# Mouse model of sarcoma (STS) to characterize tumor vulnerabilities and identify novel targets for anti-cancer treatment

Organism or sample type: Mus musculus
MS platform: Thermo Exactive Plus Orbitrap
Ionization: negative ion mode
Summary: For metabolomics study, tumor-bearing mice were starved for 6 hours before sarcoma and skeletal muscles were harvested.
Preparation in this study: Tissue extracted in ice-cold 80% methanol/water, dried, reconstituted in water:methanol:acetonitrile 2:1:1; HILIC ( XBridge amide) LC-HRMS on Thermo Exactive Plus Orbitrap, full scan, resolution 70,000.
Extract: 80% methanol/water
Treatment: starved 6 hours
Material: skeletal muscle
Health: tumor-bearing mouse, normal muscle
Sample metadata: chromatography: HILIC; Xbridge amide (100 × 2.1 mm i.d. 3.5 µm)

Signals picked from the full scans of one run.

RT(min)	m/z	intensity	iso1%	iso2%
6.68	304.228	3.1e4	-	-
6.68	207.077	2.7e4	-	-
6.68	322.061	2.7e4	-	-
6.68	268.044	2.5e4	-	-
6.68	151.026	2.5e4	-	-
6.68	129.032	2.0e4	-	-
6.68	794.554	2.0e4	39	-
6.68	118.066	2.0e4	-	-
6.68	222.030	1.9e4	-	-
6.68	218.068	1.4e4	-	-
6.68	924.655	1.4e4	-	-
6.68	307.068	1.4e4	-	-
6.68	220.179	1.4e4	-	-
6.68	151.040	1.3e4	-	-
6.68	148.063	1.3e4	-	-
6.68	750.546	1.3e4	-	-
6.68	167.071	1.2e4	-	-
6.68	284.100	9.6e3	-	-
6.68	297.244	9.2e3	-	-
6.68	241.031	9.1e3	-	-
6.68	308.099	8.7e3	-	-
6.70	244.060	3.0e4	-	-
6.70	183.041	2.5e4	-	-
6.70	304.080	1.8e4	-	-
6.70	164.004	1.4e4	-	-
6.70	306.058	1.1e4	-	-
6.70	821.574	1.1e4	-	-
6.70	122.025	9.0e3	-	-
6.70	181.037	8.3e3	-	-
6.72	130.082	1.7e5	-	-
6.72	131.084	1.1e5	8	-
6.72	114.936	7.0e4	-	-
6.72	231.135	6.0e4	-	-
6.72	317.149	5.8e4	-	-
6.72	889.670	3.7e4	48	-
6.72	130.078	3.1e4	-	-
6.72	265.044	2.9e4	-	-
6.72	241.217	2.9e4	-	-
6.72	224.165	2.4e4	-	-
6.72	235.109	2.4e4	-	-
6.72	245.079	1.9e4	-	-
6.72	762.589	1.6e4	-	-
6.72	356.104	1.5e4	-	-
6.72	144.103	1.4e4	-	-
6.72	301.021	1.4e4	-	-
6.72	125.900	1.4e4	-	-
6.72	383.071	1.4e4	-	-
6.72	149.061	1.3e4	-	-
6.72	296.082	1.2e4	-	-
6.72	110.025	1.2e4	-	-
6.72	192.103	1.1e4	-	-
6.72	863.654	1.1e4	-	-
6.72	876.602	1.0e4	-	-
6.72	887.654	9.6e3	-	-
6.72	544.316	9.5e3	-	-
6.74	287.052	5.3e4	-	-
6.74	270.096	2.8e4	-	-
6.74	198.075	2.6e4	-	-
6.74	164.058	2.2e4	-	-
6.74	140.035	2.1e4	-	-
6.74	283.069	2.0e4	-	-
6.74	158.082	2.0e4	-	-
6.74	226.075	1.8e4	-	-
6.74	228.064	1.3e4	-	-
6.74	298.070	1.3e4	-	-
6.74	197.093	1.2e4	-	-
6.74	171.020	1.1e4	-	-
6.74	194.068	1.0e4	-	-
6.74	320.077	9.5e3	-	-
6.74	144.111	9.4e3	-	-
6.74	117.929	9.0e3	-	-
6.74	223.134	8.6e3	-	-
6.74	261.055	8.3e3	-	-
6.74	806.585	8.2e3	-	-
6.76	212.090	3.5e5	9	-
6.76	201.124	1.1e5	13	-
6.76	283.164	6.4e4	-	-
6.76	138.023	6.2e4	-	-
6.76	258.171	3.2e4	-	-
6.76	199.010	2.4e4	-	-
6.76	378.242	2.0e4	-	-
6.76	171.103	1.8e4	-	-
6.76	272.150	1.5e4	-	-
6.76	187.061	1.2e4	-	-
6.76	309.046	1.1e4	-	-
6.76	278.115	9.6e3	-	-
6.76	307.086	9.4e3	-	-
6.76	380.257	8.7e3	-	-
6.78	139.001	7.0e4	-	-
6.78	135.051	4.1e4	-	-
6.78	257.028	3.6e4	-	-
6.78	214.987	2.3e4	-	-
6.78	113.061	1.6e4	-	-
6.78	270.083	1.1e4	-	-
6.78	292.078	1.1e4	-	-
6.78	213.143	8.7e3	-	-
6.81	130.092	2.2e5	4	31
6.81	130.091	2.2e5	4	4
6.81	684.890	9.3e4	74	-
6.81	227.140	4.7e4	-	-
6.81	170.080	4.7e4	-	-
6.81	130.136	3.7e4	-	-
6.81	714.900	2.7e4	-	-
6.81	248.057	1.6e4	-	-
6.81	199.022	1.4e4	-	-
6.81	325.185	1.2e4	-	-
6.81	174.978	1.1e4	-	-
6.81	134.866	9.0e3	-	-
6.83	130.038	3.5e4	-	-
6.85	778.926	6.2e4	79	-
6.85	175.016	4.0e4	-	-
6.85	808.935	2.8e4	-	-
6.85	187.038	2.1e4	-	-
6.85	224.068	1.4e4	-	-
6.85	357.090	1.1e4	-	-
6.85	315.033	1.1e4	-	-
6.85	253.217	1.0e4	-	-
6.85	193.100	9.9e3	-	-
6.85	604.495	8.5e3	-	-
6.85	127.077	8.3e3	-	-
6.85	185.118	8.1e3	-	-
6.87	161.046	8.7e4	-	-
6.87	226.012	3.9e4	-	-
6.87	146.025	3.5e4	-	-
6.87	211.082	1.4e4	-	-
6.87	125.900	1.4e4	-	-
6.87	203.067	1.3e4	-	-
6.87	120.020	1.0e4	-	-
6.87	127.004	1.0e4	-	-
6.87	200.104	9.4e3	-	-
6.87	122.072	8.4e3	-	-
6.87	214.070	8.2e3	-	-
6.87	147.947	8.1e3	-	-
6.89	226.996	3.1e5	7	36
6.89	115.004	2.4e5	5	-
6.89	174.017	2.0e5	22	-
6.89	142.999	1.5e5	7	-
6.89	173.009	6.9e4	-	-
6.89	208.986	5.3e4	-	-
6.89	254.015	4.0e4	-	-
6.89	514.673	3.1e4	35	-
6.89	130.104	2.1e4	-	-
6.89	210.983	1.9e4	-	-
6.89	112.988	1.6e4	-	-
6.89	236.005	1.4e4	-	-
6.89	190.036	1.4e4	-	-
6.89	228.009	1.4e4	-	-
6.89	513.665	1.3e4	-	-
6.89	364.088	9.7e3	-	-
6.89	335.079	9.5e3	-	-
6.89	257.015	8.9e3	-	-
6.92	187.072	4.1e4	-	-
6.92	787.929	3.0e4	65	-
6.92	642.380	2.4e4	-	-
6.92	132.868	1.9e4	-	-
6.92	244.130	1.7e4	-	-
6.92	130.040	1.6e4	-	-
6.92	252.083	8.9e3	-	-
6.94	128.072	8.6e4	-	-
6.94	123.902	3.3e4	-	-
6.94	117.056	2.9e4	-	-
6.94	786.923	2.6e4	74	-
6.94	135.045	1.7e4	-	-
6.94	234.158	1.4e4	-	-
6.94	201.015	1.3e4	-	-
6.94	292.131	9.1e3	-	-
6.96	256.059	1.1e5	10	41
6.96	272.099	8.9e4	17	15
6.96	129.019	7.4e4	-	-
6.96	201.053	3.8e4	-	-
6.96	166.080	3.0e4	-	-
6.96	188.046	2.2e4	-	-
6.96	131.071	1.8e4	-	-
6.96	203.051	1.3e4	-	-
6.96	296.172	1.3e4	-	-
6.96	218.123	1.0e4	-	-
6.96	178.087	9.9e3	-	-
6.96	220.083	9.4e3	-	-
6.96	501.665	9.1e3	-	-
6.98	314.065	1.7e5	11	29
6.98	288.077	9.4e4	13	-
6.98	147.066	4.5e4	-	-
6.98	341.084	4.0e4	-	-
6.98	225.055	4.0e4	-	-
6.98	131.093	2.7e4	-	-
6.98	246.066	2.4e4	-	-
6.98	172.958	2.3e4	-	-
6.98	230.088	1.9e4	-	-
6.98	903.468	1.8e4	100	-
6.98	277.119	1.7e4	-	-
6.98	812.972	1.5e4	-	-
6.98	308.066	1.3e4	-	-
6.98	204.056	1.1e4	-	-
6.98	225.098	8.8e3	-	-
7.00	119.017	2.1e5	-	-
7.00	757.920	9.1e4	87	-
7.00	188.056	3.1e4	-	-
7.00	143.021	1.4e4	-	-
7.00	244.094	1.4e4	-	-
7.00	130.105	1.3e4	-	-
7.00	142.051	1.3e4	-	-
7.00	121.014	9.4e3	-	-
7.00	190.043	8.8e3	-	-
7.00	797.968	8.3e3	-	-
7.00	292.544	8.3e3	-	-
7.03	149.045	3.3e4	-	-
7.03	182.049	2.9e4	-	-
7.03	163.061	1.7e4	-	-
7.03	353.126	1.5e4	-	-
7.03	310.151	1.1e4	-	-
7.03	396.168	9.7e3	-	-
7.03	820.970	9.1e3	-	-
7.03	196.994	9.0e3	-	-
7.05	278.088	1.2e5	-	-
7.05	285.094	9.9e4	9	-
7.05	743.921	8.9e4	85	-
7.05	713.911	5.1e4	90	-
7.05	219.077	3.9e4	-	-
7.05	773.935	3.6e4	79	-
7.05	227.079	2.8e4	-	-
7.05	125.001	2.4e4	-	-
7.05	911.465	2.3e4	66	-
7.05	181.029	2.3e4	-	-
7.05	159.066	2.1e4	-	-
7.05	194.068	2.0e4	-	-
7.05	173.057	1.9e4	-	-
7.05	307.067	1.8e4	-	-
7.05	304.061	1.8e4	-	-
7.05	301.121	1.6e4	-	-
7.05	798.975	1.5e4	-	-
7.05	236.972	1.1e4	-	-
7.05	241.094	1.1e4	-	-
7.05	156.067	1.1e4	-	-
7.05	196.073	1.1e4	-	-
7.05	353.193	1.0e4	-	-
7.05	134.973	8.9e3	-	-
7.07	765.918	4.7e4	88	-
7.07	216.994	1.9e4	-	-
7.07	114.020	1.8e4	-	-
7.07	587.100	1.5e4	-	-
7.07	252.970	1.4e4	-	-
7.07	409.152	1.3e4	-	-
7.07	237.993	1.3e4	-	-
7.07	213.124	1.1e4	-	-
7.07	156.030	1.1e4	-	-
7.07	138.056	1.0e4	-	-
7.07	256.996	9.6e3	-	-
7.07	112.041	9.5e3	-	-
7.07	306.041	8.7e3	-	-
7.09	371.150	2.4e5	14	-
7.09	217.030	9.1e4	7	-
7.09	168.034	7.5e4	-	-
7.09	121.030	5.5e4	-	-
7.09	155.010	4.8e4	-	-
7.09	188.036	4.1e4	-	-
7.09	410.148	4.0e4	-	-
7.09	139.051	3.8e4	-	-
7.09	357.110	2.6e4	-	-
7.09	159.030	2.2e4	-	-
7.09	160.016	2.2e4	-	-
7.09	126.056	2.0e4	-	-
7.09	218.999	2.0e4	-	-
7.09	238.990	1.7e4	-	-
7.09	358.136	1.7e4	-	-
7.09	206.002	1.5e4	-	-
7.09	253.119	1.4e4	-	-
7.09	149.041	1.4e4	-	-
7.09	296.099	1.4e4	-	-
7.09	167.013	1.3e4	-	-
7.09	215.067	1.3e4	-	-
7.09	216.031	1.1e4	-	-
7.09	259.130	1.0e4	-	-
7.09	343.038	9.9e3	-	-
7.09	155.046	8.8e3	-	-
7.09	170.046	8.3e3	-	-
7.11	179.056	3.3e5	7	-
7.11	328.108	2.8e5	12	-
7.11	176.093	1.4e5	8	-
7.11	230.047	1.3e5	8	-
7.11	187.109	1.2e5	9	-
7.11	217.119	9.4e4	-	-
7.11	306.033	6.4e4	-	-
7.11	166.984	6.0e4	-	-
7.11	290.056	5.9e4	15	-
7.11	113.025	4.4e4	-	-
7.11	319.077	4.0e4	-	-
7.11	369.134	3.2e4	-	-
7.11	143.035	3.0e4	-	-
7.11	132.982	2.8e4	-	-
7.11	102.056	2.0e4	-	-
7.11	235.076	1.7e4	-	-
7.11	324.073	1.6e4	-	-
7.11	209.067	1.5e4	-	-
7.11	248.045	1.3e4	-	-
7.11	100.041	1.3e4	-	-
7.11	144.067	1.3e4	-	-
7.11	189.007	1.0e4	-	-
7.11	222.012	9.6e3	-	-
7.14	174.993	3.1e5	5	-
7.14	215.033	2.6e5	-	-
7.14	159.015	1.7e5	5	14
7.14	320.093	1.3e5	-	-
7.14	236.992	9.1e4	-	-
7.14	202.987	7.1e4	-	-
7.14	142.020	6.5e4	-	-
7.14	187.010	6.4e4	-	-
7.14	221.093	5.3e4	-	-
7.14	156.991	4.1e4	-	-
7.14	283.029	3.8e4	-	-
7.14	253.093	3.7e4	-	-
7.14	251.104	3.4e4	-	-
7.14	203.104	3.3e4	-	-
7.14	252.066	3.3e4	-	-
7.14	193.035	2.9e4	-	-
7.14	299.006	2.7e4	-	-
7.14	241.012	2.6e4	-	-
7.14	195.045	2.4e4	-	-
7.14	236.078	2.3e4	-	-
7.14	264.023	2.2e4	-	-
7.14	166.013	2.1e4	-	-
7.14	359.015	2.0e4	-	-
7.14	189.003	1.6e4	-	-
7.14	196.054	1.5e4	-	-
7.14	157.051	1.5e4	-	-
7.14	211.040	1.3e4	-	-
7.14	117.004	1.1e4	-	-
7.14	194.982	9.9e3	-	-
7.14	326.023	9.7e3	-	-
7.16	335.050	1.7e5	-	-
7.16	290.088	1.0e5	-	-
7.16	211.001	8.6e4	-	-
7.16	272.054	8.0e4	-	-
7.16	220.996	7.0e4	-	-
7.16	232.975	6.8e4	-	-
7.16	114.936	6.3e4	-	-
7.16	116.035	6.1e4	-	-
7.16	168.018	4.0e4	-	-
7.16	234.976	3.1e4	-	-
7.16	286.061	2.5e4	-	-
7.16	258.146	2.2e4	-	-
7.16	173.093	2.0e4	-	-
7.16	165.019	1.7e4	-	-
7.16	378.106	1.5e4	-	-
7.16	313.114	1.4e4	-	-
7.16	368.109	1.1e4	-	-
7.16	495.119	1.1e4	-	-
7.16	294.110	9.5e3	-	-
7.16	160.062	9.1e3	-	-
7.18	361.093	2.3e5	-	-
7.18	403.103	1.5e5	-	-
7.18	290.020	1.3e5	-	-
7.18	165.005	1.2e5	-	-
7.22	541.073	2.8e5	-	-
7.22	666.090	2.1e5	-	-
7.22	416.059	2.0e5	-	-
7.22	771.066	2.0e5	-	-
7.22	347.113	1.6e5	-	-
7.22	398.003	1.5e5	-	-
7.22	896.080	9.5e4	-	-
7.22	415.103	9.5e4	-	-
7.24	253.014	1.9e5	-	-
7.24	646.050	1.8e5	-	-
7.26	124.765	1.2e5	-	-
7.27	628.060	3.2e5	-	-
7.27	128.002	1.7e5	-	-
7.27	204.971	8.4e4	-	-
7.27	493.018	6.0e4	-	-
7.29	108.977	8.9e4	-	-
7.29	787.031	4.7e4	-	-
7.31	305.045	1.6e5	-	-
7.31	396.019	1.1e5	-	-
7.33	536.997	2.0e5	-	-
7.33	286.978	1.6e5	-	-
7.33	397.008	1.2e5	-	-
7.35	146.082	2.3e5	-	-
7.35	263.068	7.7e4	-	-
7.35	211.039	4.4e4	-	-
7.35	240.000	3.8e4	-	-
7.37	261.053	1.0e5	-	-
7.37	198.075	8.9e4	-	-
7.37	258.083	6.5e4	-	-
7.37	337.039	6.0e4	-	-
7.37	321.061	5.8e4	-	-
7.37	164.072	3.9e4	-	-
7.37	239.986	3.9e4	-	-
7.37	210.959	2.4e4	-	-
7.39	256.068	1.9e5	16	12
7.39	290.088	1.9e5	-	-
7.39	363.108	1.3e5	10	-
7.39	251.104	1.2e5	-	-
7.39	139.051	9.6e4	-	-
7.39	203.030	7.0e4	-	-
7.39	274.061	6.8e4	-	-
7.39	238.093	5.6e4	-	-
7.39	146.025	3.1e4	-	-
7.39	164.000	2.6e4	-	-
7.39	790.543	2.4e4	-	-
7.39	227.067	2.1e4	-	-
7.39	840.582	1.8e4	-	-
7.39	278.982	1.6e4	-	-
